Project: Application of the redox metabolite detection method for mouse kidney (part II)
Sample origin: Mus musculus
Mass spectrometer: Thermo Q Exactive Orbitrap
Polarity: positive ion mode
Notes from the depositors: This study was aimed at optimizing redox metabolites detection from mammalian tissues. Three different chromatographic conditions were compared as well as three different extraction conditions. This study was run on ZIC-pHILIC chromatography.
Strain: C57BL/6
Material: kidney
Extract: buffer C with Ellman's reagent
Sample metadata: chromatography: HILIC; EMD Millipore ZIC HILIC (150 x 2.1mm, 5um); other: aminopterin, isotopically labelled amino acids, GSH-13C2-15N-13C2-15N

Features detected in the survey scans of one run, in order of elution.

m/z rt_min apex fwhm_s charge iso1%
192.168 12.69 6.3e4 102 - -
878.752 12.73 1.9e5 31 - -
798.593 12.73 1.3e5 35 - -
878.452 12.73 9.3e4 20 - -
976.169 12.73 7.4e4 17 - -
172.097 12.73 4.7e4 26 - -
810.599 12.77 4.5e5 35 - -
799.230 12.77 2.9e5 35 - -
798.684 12.77 2.5e5 33 - -
581.042 12.77 2.4e5 15 1 20
343.074 12.77 2.2e5 15 - -
676.196 12.77 1.9e5 20 - -
878.852 12.77 1.4e5 22 - -
676.426 12.77 1.0e5 17 - -
662.953 12.77 6.1e4 15 - -
365.056 12.77 6.0e4 15 - -
891.957 12.77 5.0e4 9 - -
798.866 12.80 6.1e5 28 - -
732.294 12.80 5.3e5 24 3 78
732.378 12.80 5.2e5 26 - -
625.007 12.80 4.9e5 20 1 20
799.139 12.80 4.1e5 33 - -
742.966 12.80 2.2e5 26 3 114
743.383 12.80 1.7e5 28 - -
618.989 12.80 1.6e5 15 - -
646.989 12.80 1.4e5 17 - -
686.276 12.80 1.2e5 9 - -
685.891 12.80 1.2e5 11 - -
891.758 12.80 1.1e5 13 - -
640.973 12.80 1.0e5 15 - -
371.316 12.80 4.8e4 46 - -
732.461 12.84 6.0e5 26 - -
810.417 12.84 3.4e5 28 - -
163.108 12.84 2.3e5 22 - -
422.036 12.84 2.2e5 15 - -
742.882 12.84 1.8e5 22 3 173
743.467 12.84 1.3e5 20 - -
891.557 12.84 1.2e5 13 - -
676.273 12.84 1.0e5 26 - -
675.964 12.84 7.8e4 26 - -
190.157 12.84 5.2e4 11 - -
115.087 12.87 4.1e5 20 - -
743.133 12.87 3.9e5 20 - -
810.781 12.87 3.3e5 33 - -
732.712 12.87 2.9e5 26 - -
676.041 12.87 1.7e5 22 - -
878.652 12.87 1.5e5 31 - -
686.123 12.87 1.4e5 7 - -
685.969 12.87 1.3e5 13 - -
891.457 12.87 1.1e5 31 - -
686.046 12.87 8.5e4 17 - -
192.142 12.87 8.2e4 20 - -
799.505 12.87 7.6e4 17 - -
70.065 12.87 6.8e4 22 - -
990.507 12.87 6.4e4 13 - -
676.350 12.87 5.8e4 15 - -
891.256 12.87 5.7e4 17 - -
154.086 12.87 4.7e4 44 - -
810.689 12.91 4.5e5 28 - -
810.507 12.91 4.5e5 35 - -
743.049 12.91 3.0e5 37 - -
810.872 12.91 2.7e5 33 - -
810.235 12.91 2.0e5 15 - -
132.102 12.91 1.8e5 41 - -
732.127 12.91 1.6e5 24 - -
732.962 12.91 6.9e4 13 - -
158.913 12.91 5.1e4 70 - -
366.067 12.91 4.8e4 17 - -
891.657 12.95 1.1e5 28 - -
891.356 12.95 8.5e4 11 - -
746.297 12.97 6.6e4 8 - -
810.326 12.98 2.1e5 31 - -
799.321 13.06 1.3e5 11 - -
198.906 13.06 1.1e5 106 - -
177.123 13.06 8.3e4 20 - -
347.229 13.09 3.5e5 20 1 20
810.963 13.09 1.3e5 28 - -
357.225 13.09 8.3e4 20 - -
289.150 13.09 6.4e4 26 - -
164.930 13.13 2.0e5 116 - -
151.626 13.13 1.4e5 22 - -
176.924 13.13 7.6e4 89 - -
616.177 13.13 6.6e4 78 - -
186.912 13.17 8.3e4 80 - -
891.357 13.17 7.5e4 11 - -
220.919 13.17 6.4e4 84 - -
811.053 13.17 5.2e4 13 - -
676.272 13.17 4.9e4 13 - -
344.892 13.17 4.8e4 61 - -
195.968 13.17 4.7e4 31 - -
369.250 13.20 2.2e5 26 - -
275.207 13.20 1.2e5 41 - -
100.024 13.20 6.0e4 441 - -
277.180 13.20 4.7e4 39 - -
976.275 13.24 6.0e4 9 - -
189.135 13.31 1.2e5 28 - -
144.102 13.31 9.0e4 26 - -
154.948 13.31 5.9e4 356 - -
226.904 13.31 5.4e4 39 - -
357.249 13.35 2.8e5 28 1 17
